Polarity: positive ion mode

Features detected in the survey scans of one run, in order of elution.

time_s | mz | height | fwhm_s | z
295 | 139.984 | 8.4e0 | 4 | -
297 | 495.148 | 1.3e1 | 4 | -
297 | 473.147 | 3.0e0 | 3 | -
298 | 158.005 | 2.1e1 | 10 | -
298 | 579.170 | 1.7e1 | 5 | -
298 | 757.209 | 3.0e0 | 4 | -
298 | 463.108 | 3.0e0 | 3 | -
298 | 453.227 | 2.0e0 | 3 | -
299 | 325.109 | 4.8e0 | 4 | -
299 | 109.030 | 2.0e0 | 5 | -
301 | 693.070 | 2.0e0 | 6 | -
301 | 102.092 | 7.1e0 | 5 | -
302 | 182.984 | 9.1e0 | 4 | -
302 | 176.978 | 7.1e0 | 5 | -
302 | 493.143 | 1.2e1 | 3 | -
302 | 733.165 | 7.1e0 | 3 | -
302 | 639.986 | 2.6e0 | 3 | -
303 | 596.147 | 6.1e0 | 4 | -
304 | 154.997 | 1.6e1 | 3 | -
304 | 610.184 | 1.4e1 | 5 | -
304 | 169.975 | 1.2e1 | 5 | -
305 | 112.018 | 1.9e1 | 13 | -
305 | 130.011 | 9.1e0 | 3 | -
305 | 712.772 | 2.0e0 | 5 | -
305 | 129.042 | 2.0e0 | 6 | -
305 | 177.055 | 8.1e0 | 5 | -
305 | 143.042 | 5.5e0 | 4 | -
305 | 599.122 | 5.1e0 | 3 | -
306 | 117.965 | 8.1e0 | 5 | -
306 | 110.024 | 1.5e1 | 5 | -
306 | 401.163 | 2.0e0 | 5 | -
307 | 112.963 | 1.5e1 | 13 | -
307 | 100.505 | 1.0e1 | 5 | -
308 | 143.033 | 4.1e0 | 6 | -
309 | 129.958 | 4.1e0 | 4 | -
309 | 594.260 | 1.0e1 | 4 | -
309 | 140.985 | 7.1e0 | 4 | -
310 | 114.972 | 1.3e1 | 3 | -
311 | 110.018 | 1.6e1 | 13 | -
312 | 550.246 | 1.0e1 | 5 | -
312 | 143.965 | 8.1e0 | 4 | -
313 | 503.198 | 1.9e1 | 5 | -
313 | 169.983 | 1.7e1 | 6 | -
313 | 357.134 | 1.6e1 | 4 | -
314 | 158.005 | 1.3e1 | 3 | -
314 | 539.273 | 5.1e0 | 4 | -
314 | 154.990 | 1.5e1 | 4 | -
314 | 123.047 | 7.1e0 | 5 | -
314 | 137.974 | 4.1e0 | 4 | -
314 | 904.101 | 3.7e0 | 2 | -
315 | 223.991 | 3.0e0 | 5 | -
315 | 862.187 | 1.5e1 | 4 | -
315 | 139.969 | 5.5e0 | 4 | -
316 | 186.957 | 3.4e1 | 10 | -
316 | 115.965 | 1.4e1 | 3 | -
317 | 633.089 | 2.0e1 | 4 | -
317 | 492.699 | 1.2e1 | 4 | -
317 | 341.122 | 5.1e0 | 3 | -
318 | 354.099 | 2.3e1 | 7 | -
318 | 522.258 | 1.6e1 | 3 | -
318 | 130.012 | 7.1e0 | 7 | -
319 | 522.247 | 1.2e1 | 6 | -
319 | 140.991 | 4.1e0 | 6 | -
320 | 133.108 | 1.9e1 | 5 | -
320 | 171.992 | 9.1e0 | 4 | -
321 | 191.138 | 1.8e1 | 4 | -
321 | 156.966 | 1.3e1 | 4 | -
322 | 184.985 | 9.3e0 | 6 | -
323 | 112.019 | 2.3e1 | 6 | -
323 | 111.985 | 1.6e1 | 8 | -
323 | 102.093 | 1.1e1 | 4 | -
323 | 100.010 | 5.2e0 | 2 | -
324 | 835.251 | 1.2e1 | 4 | -
324 | 158.000 | 1.1e1 | 6 | -
324 | 101.073 | 2.0e0 | 4 | -
324 | 550.207 | 3.0e0 | 2 | -
325 | 201.014 | 9.1e0 | 3 | -
325 | 182.195 | 4.1e0 | 5 | -
325 | 167.982 | 3.0e0 | 3 | -
326 | 185.987 | 7.1e0 | 4 | -
326 | 520.232 | 1.9e1 | 6 | -
326 | 169.981 | 1.4e1 | 11 | -
326 | 695.224 | 2.0e0 | 4 | -
327 | 130.014 | 9.1e0 | 3 | -
327 | 149.018 | 5.1e0 | 5 | -
327 | 684.190 | 4.1e0 | 5 | -
327 | 156.971 | 1.4e1 | 6 | -
327 | 241.895 | 7.1e0 | 6 | -
327 | 655.160 | 5.1e0 | 3 | -
328 | 111.518 | 8.1e0 | 9 | -
329 | 744.209 | 2.2e1 | 3 | -
329 | 115.963 | 1.1e1 | 4 | -
330 | 186.962 | 3.6e1 | 4 | -
330 | 102.087 | 6.4e0 | 5 | -
330 | 771.224 | 2.0e1 | 3 | -
330 | 179.076 | 4.1e0 | 7 | -
331 | 963.292 | 1.3e1 | 2 | -
331 | 117.969 | 4.4e0 | 4 | -
331 | 149.958 | 8.6e0 | 2 | -
332 | 111.982 | 1.8e1 | 5 | -
332 | 715.211 | 1.6e1 | 2 | -
332 | 285.175 | 9.4e0 | 4 | -
332 | 187.960 | 6.1e0 | 7 | -
332 | 112.963 | 1.1e1 | 6 | -
333 | 145.933 | 1.3e1 | 5 | -
333 | 509.059 | 2.0e0 | 4 | -
333 | 452.216 | 2.0e0 | 3 | -
334 | 110.018 | 1.6e1 | 4 | -
334 | 151.034 | 3.0e0 | 6 | -
334 | 109.101 | 2.0e0 | 4 | -
335 | 595.309 | 2.4e1 | 4 | -
335 | 112.014 | 2.1e1 | 5 | -
335 | 596.300 | 8.1e0 | 4 | -
336 | 169.982 | 1.5e1 | 8 | -
336 | 285.178 | 6.1e0 | 3 | -
336 | 155.099 | 4.1e0 | 3 | -
336 | 102.131 | 3.0e0 | 6 | -
336 | 112.520 | 6.4e0 | 3 | -
337 | 258.888 | 1.1e1 | 7 | -
337 | 115.967 | 9.1e0 | 7 | -
337 | 171.997 | 9.1e0 | 4 | -
337 | 469.222 | 2.0e0 | 5 | -
338 | 110.019 | 2.1e1 | 6 | -
338 | 719.207 | 1.8e1 | 5 | -
338 | 600.314 | 1.3e1 | 3 | -
339 | 143.046 | 7.5e0 | 4 | -
339 | 155.971 | 3.0e0 | 5 | -
341 | 158.005 | 1.6e1 | 3 | -
341 | 159.964 | 1.0e1 | 5 | -
342 | 241.883 | 8.1e0 | 5 | -
343 | 111.984 | 2.6e1 | 8 | -
343 | 112.962 | 1.1e1 | 7 | -
343 | 111.521 | 8.9e0 | 4 | -
343 | 391.306 | 3.0e0 | 4 | -
344 | 117.937 | 8.4e0 | 7 | -
344 | 155.977 | 4.1e0 | 5 | -
345 | 100.510 | 1.6e1 | 9 | -
345 | 100.012 | 6.1e0 | 4 | -
345 | 110.527 | 4.1e0 | 3 | -
345 | 114.973 | 1.2e1 | 6 | -
345 | 111.979 | 1.1e1 | 3 | -
346 | 112.019 | 2.7e1 | 15 | -
346 | 112.524 | 4.1e0 | 5 | -
346 | 195.912 | 2.0e0 | 4 | -
346 | 213.153 | 2.5e1 | 4 | -
346 | 110.020 | 1.9e1 | 5 | -
347 | 140.998 | 8.1e0 | 3 | -
347 | 116.979 | 3.0e0 | 3 | -
348 | 613.304 | 1.0e1 | 2 | -
348 | 102.027 | 8.1e0 | 4 | -
348 | 156.966 | 1.0e1 | 5 | -
348 | 130.009 | 8.4e0 | 5 | -
349 | 862.387 | 2.0e0 | 4 | -
349 | 579.147 | 2.1e1 | 3 | -
350 | 241.888 | 1.3e1 | 5 | -
350 | 109.520 | 3.0e0 | 5 | -
350 | 185.995 | 3.0e0 | 4 | -
351 | 398.931 | 2.0e0 | 5 | -
352 | 159.962 | 1.1e1 | 5 | -
352 | 258.897 | 7.1e0 | 6 | -
352 | 102.020 | 5.8e0 | 4 | -
352 | 112.518 | 4.1e0 | 4 | -
353 | 112.965 | 8.7e0 | 6 | -
353 | 237.963 | 3.4e1 | 3 | -
354 | 237.956 | 3.7e1 | 5 | -
354 | 250.994 | 5.1e0 | 4 | -
354 | 110.020 | 1.8e1 | 3 | -
355 | 130.015 | 8.1e0 | 4 | -
356 | 110.520 | 3.0e0 | 6 | -
356 | 117.938 | 8.1e0 | 4 | -
356 | 1704.832 | 7.1e0 | 3 | -
357 | 241.891 | 1.2e1 | 3 | -
357 | 111.986 | 1.7e1 | 5 | -
357 | 151.947 | 7.1e0 | 3 | -
358 | 112.517 | 7.1e0 | 2 | -
358 | 803.273 | 3.0e0 | 6 | -
358 | 102.013 | 6.1e0 | 4 | -
359 | 169.982 | 2.1e1 | 7 | -
359 | 282.048 | 7.1e0 | 4 | -
360 | 211.135 | 3.2e1 | 5 | -
360 | 193.119 | 7.1e0 | 4 | -
360 | 102.037 | 4.1e0 | 3 | -
360 | 112.959 | 1.5e1 | 5 | -
361 | 102.091 | 8.1e0 | 4 | -
361 | 153.955 | 6.1e0 | 3 | -
361 | 1025.659 | 3.0e0 | 5 | -
361 | 143.964 | 1.4e1 | 6 | -
361 | 149.956 | 7.6e0 | 4 | -
361 | 1461.128 | 6.1e0 | 2 | -
362 | 699.196 | 3.3e1 | 5 | -
362 | 1488.219 | 2.0e0 | 4 | -
362 | 743.088 | 2.0e0 | 5 | -
362 | 114.970 | 1.2e1 | 3 | -
363 | 100.017 | 5.1e0 | 5 | -
363 | 223.997 | 5.1e0 | 4 | -
363 | 757.199 | 3.0e0 | 3 | -
364 | 158.007 | 1.7e1 | 5 | -
364 | 528.303 | 2.0e0 | 2 | -
364 | 113.016 | 5.1e0 | 4 | -
365 | 391.279 | 5.1e0 | 3 | -
365 | 110.020 | 2.3e1 | 14 | -
365 | 111.522 | 1.1e1 | 9 | -
365 | 241.890 | 9.1e0 | 4 | -
365 | 807.348 | 3.0e0 | 4 | -
366 | 158.000 | 1.6e1 | 7 | -
366 | 143.047 | 4.1e0 | 5 | -
367 | 689.206 | 3.3e1 | 6 | -
367 | 156.974 | 1.0e1 | 6 | -
367 | 351.097 | 3.0e0 | 4 | -
368 | 112.959 | 1.2e1 | 5 | -
368 | 570.347 | 1.2e1 | 2 | -
368 | 102.018 | 1.0e1 | 6 | -
368 | 159.968 | 1.0e1 | 5 | -
368 | 117.958 | 1.2e1 | 3 | -
369 | 100.014 | 5.1e0 | 2 | -
369 | 129.040 | 3.0e0 | 4 | -
369 | 114.971 | 1.2e1 | 8 | -
369 | 699.262 | 3.0e0 | 3 | -
370 | 821.280 | 5.1e0 | 4 | -
370 | 629.165 | 5.1e0 | 3 | -
370 | 801.245 | 2.0e0 | 5 | -
370 | 129.949 | 7.1e0 | 4 | -
370 | 101.505 | 3.0e0 | 6 | -
370 | 147.931 | 2.0e0 | 7 | -
371 | 171.996 | 1.4e1 | 4 | -
371 | 241.890 | 1.3e1 | 4 | -
371 | 182.992 | 1.7e1 | 8 | -
371 | 112.522 | 5.1e0 | 3 | -
371 | 146.983 | 2.0e0 | 7 | -
372 | 102.090 | 6.2e0 | 5 | -
373 | 115.962 | 1.4e1 | 5 | -
374 | 113.015 | 7.1e0 | 4 | -
374 | 316.162 | 8.1e0 | 4 | -
375 | 100.513 | 1.7e1 | 5 | -
375 | 117.937 | 7.1e0 | 4 | -
375 | 145.932 | 1.1e1 | 4 | -
376 | 102.033 | 9.1e0 | 5 | -
376 | 208.948 | 5.1e0 | 5 | -
376 | 112.017 | 3.3e1 | 22 | -
377 | 431.217 | 4.1e0 | 4 | -
377 | 112.964 | 1.9e1 | 3 | -
378 | 159.966 | 1.5e1 | 10 | -
378 | 481.316 | 1.4e1 | 5 | -
378 | 156.969 | 1.3e1 | 7 | -
379 | 613.130 | 6.3e0 | 4 | -
379 | 157.034 | 3.0e0 | 6 | -
380 | 179.145 | 1.0e1 | 5 | -
381 | 110.520 | 6.1e0 | 2 | -
381 | 149.958 | 7.3e0 | 5 | -
382 | 113.019 | 4.1e0 | 4 | -
382 | 144.981 | 3.0e0 | 5 | -
382 | 147.976 | 5.1e0 | 4 | -
382 | 185.994 | 4.1e0 | 4 | -
382 | 114.020 | 3.7e0 | 4 | -
383 | 453.792 | 3.0e0 | 4 | -
383 | 115.964 | 1.9e1 | 12 | -
383 | 151.950 | 7.1e0 | 2 | -
384 | 158.011 | 1.4e1 | 4 | -
384 | 208.942 | 4.1e0 | 3 | -
384 | 142.967 | 4.1e0 | 9 | -
384 | 101.509 | 5.1e0 | 5 | -
384 | 153.007 | 4.1e0 | 5 | -
385 | 623.231 | 2.0e0 | 5 | -
385 | 100.509 | 1.5e1 | 29 | -
385 | 204.970 | 3.0e0 | 6 | -
386 | 100.012 | 4.1e0 | 3 | -
386 | 613.300 | 2.0e0 | 5 | -
387 | 185.988 | 4.1e0 | 5 | -
387 | 125.968 | 3.0e0 | 5 | -
387 | 419.110 | 1.4e1 | 6 | -
388 | 182.980 | 1.6e1 | 4 | -
388 | 126.965 | 5.1e0 | 7 | -
389 | 391.294 | 4.1e0 | 5 | -
389 | 730.198 | 4.1e0 | 6 | -
390 | 110.020 | 2.4e1 | 25 | -
391 | 102.015 | 9.7e0 | 12 | -
391 | 169.982 | 1.8e1 | 7 | -
392 | 171.996 | 2.0e1 | 14 | -
392 | 156.964 | 1.1e1 | 5 | -
392 | 112.518 | 5.1e0 | 3 | -
392 | 176.972 | 3.0e0 | 4 | -
394 | 130.009 | 1.0e1 | 7 | -
394 | 101.074 | 4.1e0 | 2 | -
394 | 112.960 | 1.2e1 | 4 | -
395 | 156.969 | 1.5e1 | 4 | -
395 | 109.027 | 2.0e0 | 7 | -
395 | 101.507 | 2.0e0 | 4 | -
395 | 143.957 | 1.2e1 | 4 | -
395 | 100.013 | 4.1e0 | 4 | -
396 | 769.382 | 5.1e0 | 7 | -
396 | 137.964 | 4.2e0 | 6 | -
396 | 608.255 | 3.0e0 | 2 | -
396 | 549.299 | 1.9e1 | 5 | -
396 | 568.326 | 3.0e0 | 4 | -
397 | 117.965 | 9.2e0 | 3 | -
397 | 111.983 | 2.2e1 | 3 | -
397 | 182.988 | 2.0e1 | 11 | -
397 | 117.933 | 5.1e0 | 4 | -
398 | 143.959 | 1.1e1 | 6 | -
398 | 1039.456 | 3.0e0 | 5 | -
398 | 113.014 | 7.1e0 | 3 | -
398 | 223.997 | 4.1e0 | 4 | -
399 | 159.966 | 1.5e1 | 6 | -
399 | 167.989 | 4.1e0 | 5 | -
399 | 274.871 | 4.1e0 | 6 | -
400 | 142.965 | 7.6e0 | 5 | -
401 | 109.024 | 3.0e0 | 4 | -
401 | 112.017 | 3.3e1 | 31 | -
402 | 114.971 | 1.3e1 | 7 | -
402 | 100.017 | 4.1e0 | 4 | -
403 | 160.967 | 4.1e0 | 5 | -
403 | 100.509 | 2.0e1 | 3 | -
403 | 176.978 | 5.1e0 | 4 | -
403 | 208.953 | 5.1e0 | 4 | -
404 | 112.521 | 7.1e0 | 4 | -
404 | 110.022 | 2.5e1 | 4 | -
405 | 153.985 | 7.1e0 | 2 | -
405 | 100.013 | 5.1e0 | 4 | -
405 | 165.995 | 7.1e0 | 4 | -
406 | 199.988 | 6.1e0 | 5 | -
407 | 149.958 | 8.1e0 | 3 | -
407 | 101.504 | 2.0e0 | 4 | -
408 | 258.888 | 1.1e1 | 5 | -
408 | 130.008 | 9.3e0 | 7 | -
408 | 114.015 | 2.0e0 | 4 | -
409 | 102.093 | 9.1e0 | 5 | -
409 | 236.946 | 1.4e1 | 6 | -
409 | 113.022 | 6.1e0 | 5 | -
410 | 241.887 | 1.4e1 | 4 | -
410 | 112.520 | 8.1e0 | 3 | -
410 | 127.970 | 5.1e0 | 3 | -
411 | 661.188 | 2.0e0 | 3 | -
411 | 100.512 | 1.4e1 | 5 | -
411 | 185.982 | 4.1e0 | 5 | -
413 | 169.981 | 1.8e1 | 9 | -
413 | 145.933 | 1.7e1 | 10 | -
413 | 111.521 | 1.2e1 | 4 | -
414 | 115.969 | 2.2e1 | 3 | -
414 | 187.971 | 7.1e0 | 5 | -
415 | 158.006 | 1.5e1 | 7 | -
415 | 159.965 | 1.5e1 | 8 | -
415 | 117.934 | 1.1e1 | 3 | -
415 | 286.904 | 2.0e0 | 5 | -
415 | 137.983 | 9.1e0 | 2 | -
415 | 236.941 | 5.1e0 | 4 | -
416 | 112.958 | 9.9e0 | 4 | -
416 | 185.975 | 4.1e0 | 2 | -
416 | 117.964 | 1.0e1 | 7 | -
417 | 114.971 | 1.5e1 | 14 | -
417 | 102.128 | 4.1e0 | 4 | -
417 | 170.976 | 2.0e0 | 6 | -
418 | 303.897 | 1.0e1 | 4 | -
418 | 599.307 | 2.2e1 | 4 | -
419 | 171.996 | 1.6e1 | 3 | -
419 | 153.006 | 3.0e0 | 4 | -
419 | 115.966 | 2.0e1 | 3 | -
419 | 149.958 | 1.0e1 | 5 | -
419 | 256.907 | 6.1e0 | 2 | -
419 | 129.956 | 6.1e0 | 6 | -
419 | 267.151 | 2.3e0 | 5 | -
419 | 195.917 | 2.0e0 | 3 | -
420 | 139.988 | 1.9e1 | 8 | -
421 | 117.957 | 1.0e1 | 12 | -
421 | 112.018 | 3.6e1 | 22 | -
421 | 111.983 | 2.4e1 | 13 | -
423 | 112.959 | 1.4e1 | 4 | -
423 | 154.994 | 1.8e1 | 6 | -
423 | 241.889 | 1.7e1 | 5 | -
424 | 156.971 | 1.6e1 | 7 | -
425 | 600.281 | 3.0e0 | 4 | -
426 | 117.932 | 1.0e1 | 4 | -
426 | 140.996 | 9.1e0 | 7 | -
427 | 143.957 | 1.3e1 | 8 | -
427 | 111.521 | 1.0e1 | 6 | -
427 | 126.952 | 5.1e0 | 6 | -
427 | 133.107 | 1.2e1 | 5 | -
427 | 765.317 | 2.0e0 | 6 | -
428 | 169.980 | 2.1e1 | 11 | -
428 | 236.174 | 4.1e0 | 4 | -
428 | 167.134 | 3.0e0 | 5 | -
428 | 294.214 | 2.6e1 | 4 | -
428 | 387.149 | 1.4e1 | 5 | -
428 | 114.975 | 9.1e0 | 8 | -
428 | 235.162 | 6.1e0 | 5 | -
429 | 385.160 | 3.4e1 | 7 | -
429 | 713.372 | 1.7e1 | 5 | -
429 | 112.957 | 1.2e1 | 4 | -
429 | 367.193 | 1.1e1 | 4 | -
429 | 712.398 | 1.0e1 | 5 | -
429 | 557.164 | 8.9e0 | 3 | -
430 | 241.891 | 1.6e1 | 6 | -
430 | 383.164 | 3.0e1 | 2 | -
430 | 112.962 | 1.2e1 | 5 | -
431 | 497.161 | 1.5e1 | 4 | -
431 | 267.072 | 1.5e1 | 3 | -
431 | 139.995 | 1.4e1 | 4 | -
431 | 156.968 | 1.2e1 | 7 | -
431 | 163.035 | 7.4e0 | 5 | -
431 | 245.880 | 2.0e0 | 5 | -
432 | 241.894 | 1.6e1 | 4 | -
